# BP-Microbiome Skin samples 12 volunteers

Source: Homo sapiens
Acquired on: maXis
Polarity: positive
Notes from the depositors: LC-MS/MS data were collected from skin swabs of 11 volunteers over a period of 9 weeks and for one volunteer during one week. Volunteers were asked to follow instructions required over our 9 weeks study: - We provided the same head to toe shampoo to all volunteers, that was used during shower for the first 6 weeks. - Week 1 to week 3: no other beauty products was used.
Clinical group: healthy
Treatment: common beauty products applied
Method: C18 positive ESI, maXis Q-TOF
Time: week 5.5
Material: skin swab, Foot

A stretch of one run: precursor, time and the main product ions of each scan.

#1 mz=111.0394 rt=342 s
96.0100:742 97.0275:999 100.0705:514

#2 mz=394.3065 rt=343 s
110.0721:525 114.0903:328 156.0781:445 157.0852:372 179.0702:474 214.9114:379 297.2381:387 302.0212:357 340.2505:335 361.2312:321 373.2308:357 377.2009:430 379.1958:510 394.3115:999

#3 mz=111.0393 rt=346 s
88.0236:243 91.0749:216 92.9915:837 100.0296:999 108.0156:567

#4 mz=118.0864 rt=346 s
100.2675:167 108.6737:123 118.0877:999

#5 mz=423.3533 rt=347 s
105.0692:291 113.0945:285 137.0534:274 149.1308:214 157.0926:258 176.0504:329 209.0677:252 222.9499:406 279.2279:230 288.9241:258 295.9576:241 319.2117:274 320.2921:999 321.3000:439

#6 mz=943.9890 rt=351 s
227.1311:380 309.1628:374 331.1453:349 401.1643:343 488.2221:417 626.3790:380 656.8617:405 729.4240:380 756.6089:368 781.3878:355 838.1985:349 893.3626:380 935.9683:362 943.9897:999

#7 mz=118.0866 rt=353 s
82.2974:334 118.0861:999

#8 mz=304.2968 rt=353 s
91.0555:129 92.0585:160 114.1414:42 123.0373:63 125.1032:62 155.8222:65 212.2372:389 213.2379:44 214.2447:77 232.0741:58 237.9374:61 242.0827:49 256.9306:40 304.2989:999

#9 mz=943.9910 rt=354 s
241.1279:216 257.0963:220 298.9820:220 330.1765:266 614.3373:351 677.2339:234 697.4028:315 703.3214:234 759.5481:292 861.8275:216 924.3637:338 937.3492:239 941.5657:239 943.9882:999

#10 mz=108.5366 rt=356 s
89.5222:500 90.5257:373 98.5111:999

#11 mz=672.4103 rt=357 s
145.0994:290 164.0982:265 188.1173:295 213.1083:260 217.1436:243 239.2527:278 261.1633:265 295.1545:260 296.2985:324 313.2732:999 331.2808:837 369.1633:260 423.3004:260 509.3312:265

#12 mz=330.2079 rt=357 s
114.0924:378 124.0846:117 133.1026:432 149.0595:891 195.1398:549 230.0975:288 231.2388:495 257.1470:387 291.1416:423 312.2249:486 313.1776:999 315.8499:90 316.2387:162

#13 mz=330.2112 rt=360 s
91.0541:411 95.0832:455 132.9835:294 149.0598:999 154.0924:323 155.1404:338 171.0148:441 193.1567:375 207.1264:397 249.2614:294 259.2363:294 270.8281:433 296.2315:323 315.1228:353

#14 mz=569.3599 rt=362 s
104.1117:462 130.0517:571 178.1325:487 180.1093:504 246.9973:520 251.0850:571 319.2722:571 420.8829:445 462.7484:445 505.3107:479 507.1803:462 535.2714:579 567.3154:999 567.3221:512

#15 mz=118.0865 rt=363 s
118.0868:999

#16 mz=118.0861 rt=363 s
76.3459:212 95.9263:298 118.0879:999

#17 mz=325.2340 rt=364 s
97.9934:301 99.0450:431 146.1093:431 149.1357:586 156.9880:319 180.9560:319 221.1163:276 237.1069:353 247.0347:517 269.0871:413 285.2830:448 289.2554:233 307.2605:396 325.2313:999

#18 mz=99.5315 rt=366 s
80.9414:225 87.5024:406 88.0231:999 97.0295:481 99.5303:526

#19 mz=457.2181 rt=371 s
167.0707:373 195.1204:660 205.1227:344 251.2393:316 301.2030:350 327.2136:373 330.9316:253 332.2203:276 371.1713:316 374.2878:327 377.2550:321 377.3399:281 423.9020:350 457.2231:999

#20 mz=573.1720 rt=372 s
125.0943:53 149.0678:60 155.1157:55 193.0877:59 197.0971:52 199.1231:64 223.0985:51 227.1985:72 228.1958:52 233.0772:52 344.1082:50 385.2005:54 570.3646:52 573.1736:999

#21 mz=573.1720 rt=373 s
99.0491:38 151.0682:43 233.0775:78 300.1312:47 302.9654:34 341.1058:33 457.2334:39 513.3146:37 530.3709:43 553.4106:47 556.3045:33 569.2639:39 571.3385:34 573.1735:999

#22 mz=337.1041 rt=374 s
199.0136:518 221.1904:419 257.0995:401 270.8904:437 275.1935:500 278.8994:339 289.2083:143 303.3011:375 321.3146:312 337.1052:999

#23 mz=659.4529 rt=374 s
162.0573:470 227.1962:999 243.1479:562 257.1824:495 285.1758:479 303.0934:529 340.9113:512 367.1612:470 425.2747:529 475.2722:596 501.2542:655 561.3954:923 562.4030:554 619.3389:529

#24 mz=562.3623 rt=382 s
89.0613:292 133.0862:473 177.1136:205 213.1095:280 221.1312:205 283.1746:336 322.2023:308 337.1775:209 358.2226:230 371.2344:283 374.3995:230 465.3818:296 482.4043:999 483.4149:517

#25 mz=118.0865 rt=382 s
88.8052:186 95.0134:230 118.0883:999

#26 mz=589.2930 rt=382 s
89.0603:284 165.0930:185 173.1166:182 179.1262:179 195.0622:174 199.1228:207 221.1342:182 243.1553:248 495.2691:210 544.3378:193 584.7137:224 586.3640:179 586.6882:196 589.2959:999

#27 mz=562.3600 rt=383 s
121.0673:287 133.0856:383 177.1261:272 244.1469:283 247.2038:402 262.1732:318 311.2074:291 348.7221:276 482.4029:999 483.4075:337 536.3482:306 555.3622:406 555.6987:276 556.0323:291

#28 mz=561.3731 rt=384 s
89.0614:259 102.0691:270 117.0932:311 121.0651:488 133.0846:603 165.0964:296 221.1351:363 291.2266:263 292.1603:285 465.3741:403 482.4028:999 483.4040:588 555.6934:584 557.0186:448

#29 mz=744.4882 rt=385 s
87.0451:225 89.0638:417 113.0586:232 133.0870:616 155.0983:229 191.1065:243 247.1472:269 247.2035:446 292.2349:254 451.2360:262 493.3302:251 677.3691:288 735.9919:324 744.4915:999

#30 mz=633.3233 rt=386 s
133.0854:65 149.0978:66 155.1081:90 209.1625:73 239.0807:80 247.2034:129 342.1893:67 507.7666:68 513.3738:95 524.8223:64 553.4227:135 587.2608:72 603.9351:70 633.3226:999

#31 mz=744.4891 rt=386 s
133.0838:457 144.0739:280 150.1375:280 159.0822:307 161.1171:307 177.1144:312 300.2100:307 435.2694:285 446.2708:312 677.3262:294 677.4659:289 697.3547:298 712.4654:289 744.4903:999

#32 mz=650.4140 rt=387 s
89.0615:363 90.0628:376 117.0900:237 133.0854:269 147.0821:198 162.1255:201 247.2087:237 249.1450:211 283.2751:204 553.4360:234 570.4557:999 571.4606:435 572.4663:282 647.9215:302

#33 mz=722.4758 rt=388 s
102.0650:537 149.0968:432 171.1135:544 247.2065:656 337.1078:477 371.1635:999 424.2498:500 459.9555:507 487.3741:432 601.4231:514 602.4167:686 671.1475:500 720.3936:634 722.4818:954

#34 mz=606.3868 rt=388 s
87.0584:455 95.0870:443 131.0874:401 133.0870:999 221.1369:467 240.9362:365 247.2065:473 248.2171:443 287.2774:395 292.2348:383 373.2346:377 475.3235:371 526.4271:963 527.4286:861

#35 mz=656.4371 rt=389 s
83.0510:407 151.1110:380 155.0958:337 165.0903:337 177.1097:342 227.2012:570 247.2056:396 251.2015:353 317.0063:348 472.3811:467 575.4066:874 576.4105:576 647.9277:581 656.4325:999

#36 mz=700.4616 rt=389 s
124.0802:740 133.0889:518 149.0604:589 215.0279:526 227.1968:535 273.1491:571 277.1556:518 331.1812:651 375.2922:535 619.4767:553 685.3850:518 691.9635:553 698.4556:999 700.4642:901

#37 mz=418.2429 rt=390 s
159.0299:224 169.0127:330 182.0567:279 187.0249:288 197.0188:275 201.1476:229 215.0178:677 215.0425:279 271.0822:999 299.1481:381 341.2413:241 389.2058:241 401.2224:229 416.2936:262

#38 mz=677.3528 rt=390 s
110.1062:153 122.1018:162 133.0872:188 149.1405:153 177.1203:150 183.1150:162 201.1673:145 521.3215:169 522.2797:169 557.4120:246 641.4837:153 670.4537:176 670.9468:143 677.3482:999

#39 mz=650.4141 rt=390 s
117.0931:381 133.0854:702 165.0922:466 184.0731:763 217.2051:394 243.1383:388 351.2545:369 425.2946:533 553.4321:557 554.4274:388 570.4547:757 575.3314:388 595.3962:472 596.4001:999

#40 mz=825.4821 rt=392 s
134.0928:227 159.0996:177 173.0850:197 195.0564:218 199.1226:192 227.1274:542 245.1404:566 299.2600:189 313.2775:999 314.2748:250 348.2280:189 407.3027:192 483.3690:445 501.3838:265

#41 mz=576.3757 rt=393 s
96.0918:478 183.1419:450 195.0954:371 201.1532:442 227.1277:820 243.1816:392 371.2428:999 390.1790:557 397.2263:849 398.2213:757 412.2687:450 415.2269:428 496.4218:471 554.3128:414

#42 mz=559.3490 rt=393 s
97.1019:440 121.1043:429 125.0935:412 133.0842:525 177.1123:367 177.1970:401 181.1003:327 215.1882:372 227.1333:999 313.2620:339 442.2943:367 461.0262:406 532.8361:485 556.4462:333

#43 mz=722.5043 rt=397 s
102.0691:537 117.0911:554 133.0947:520 146.0950:571 166.0896:604 177.1072:999 197.8877:680 239.2361:546 283.1750:588 285.1421:546 340.2214:546 358.0721:613 457.0486:546 722.4949:764

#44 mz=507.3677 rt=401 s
85.1016:856 89.0620:999 117.0914:460 155.1453:619 177.1134:801 223.1548:555 266.1634:523 271.2567:460 291.7356:500 498.8625:650 499.0115:460 499.3458:460 501.3317:547 507.3657:729

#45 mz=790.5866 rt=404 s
89.0563:444 113.1262:256 133.0890:243 140.0649:243 177.1097:290 199.1507:256 311.2903:380 329.2123:248 396.2852:286 397.2474:248 444.1274:248 751.4493:252 773.5479:346 790.5881:999

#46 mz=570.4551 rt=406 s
89.0639:306 99.1143:187 125.1387:203 133.0813:187 177.1104:203 200.1340:200 221.1408:181 298.2776:194 311.3001:200 375.2615:190 471.3622:215 553.4242:821 554.4300:321 570.4586:999

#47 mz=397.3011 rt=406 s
89.0582:999 123.1144:662 124.9298:673 219.2139:571 239.1439:560 261.2020:642 263.1494:652 289.2014:540 298.1746:683 307.2118:683 346.2207:560 378.3307:591 380.2806:652 391.2614:632

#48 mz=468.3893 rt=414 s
81.0685:226 133.0848:378 165.1033:267 177.1136:251 205.1713:218 221.1845:218 283.1747:222 284.1729:300 358.7911:230 382.3383:263 451.3609:999 451.4180:222 452.3715:460 468.3951:506

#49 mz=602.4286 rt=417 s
85.1053:477 177.1143:560 234.1257:439 263.8626:395 343.2164:363 349.2606:388 421.1807:382 543.2624:414 548.8461:433 561.9686:363 593.9089:999 599.1526:414 599.5079:420 602.4236:630

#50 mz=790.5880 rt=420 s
89.0620:673 113.0588:245 133.0834:656 266.0601:288 314.2874:250 345.1420:279 369.1908:237 535.4194:241 543.1612:258 639.9402:258 710.9344:309 786.9833:292 788.4953:250 790.5884:999

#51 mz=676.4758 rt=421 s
91.0505:529 104.1077:432 114.1351:432 137.1376:477 160.7997:604 170.1012:485 178.0999:477 189.1169:567 210.1445:447 219.1788:544 302.2118:507 473.3460:440 608.4541:462 623.4368:999

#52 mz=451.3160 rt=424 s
100.1203:605 113.1306:614 133.0852:944 146.0927:586 175.0918:999 210.1126:550 232.1311:586 239.9224:550 301.2171:641 352.2019:632 389.2337:559 435.3795:843 436.3823:559 442.2990:559

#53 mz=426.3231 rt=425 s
133.0820:737 141.1564:481 164.1008:474 221.1420:583 311.2934:642 318.1982:715 319.6985:532 329.1835:999 409.2955:649 417.8120:831 417.9555:460 420.2834:503 421.2842:518 424.3401:474

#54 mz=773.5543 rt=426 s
89.0624:999 133.0879:584 177.1124:415 191.1164:528 239.1223:415 290.2503:424 309.1940:424 311.3033:479 367.2142:424 399.2023:487 465.3819:431 502.7176:455 740.5038:440 753.5328:431

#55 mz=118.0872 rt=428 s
118.0876:999 118.4762:54

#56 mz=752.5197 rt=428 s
117.0567:709 139.0763:526 163.1194:505 191.1204:505 217.8768:569 227.1250:999 284.2566:537 317.1907:548 394.9137:677 477.3546:612 480.9402:644 493.1452:580 638.7834:558 732.5412:569

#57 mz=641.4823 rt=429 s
89.0601:385 125.0609:249 129.8749:218 133.0882:232 177.1115:317 251.1984:256 327.2065:218 373.2386:259 435.3329:239 439.8189:218 459.2767:259 553.4055:249 597.5672:239 641.4751:999

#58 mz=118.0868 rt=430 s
116.9685:211 118.0373:176 118.0887:999 118.1145:312

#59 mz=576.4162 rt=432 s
103.0737:125 118.1000:105 124.0802:85 133.0861:152 155.0711:91 189.1248:99 190.9994:87 195.1205:93 265.1429:94 374.3071:93 397.3488:150 480.3866:88 497.4187:87 576.4167:999

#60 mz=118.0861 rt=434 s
91.0542:306 118.0863:999
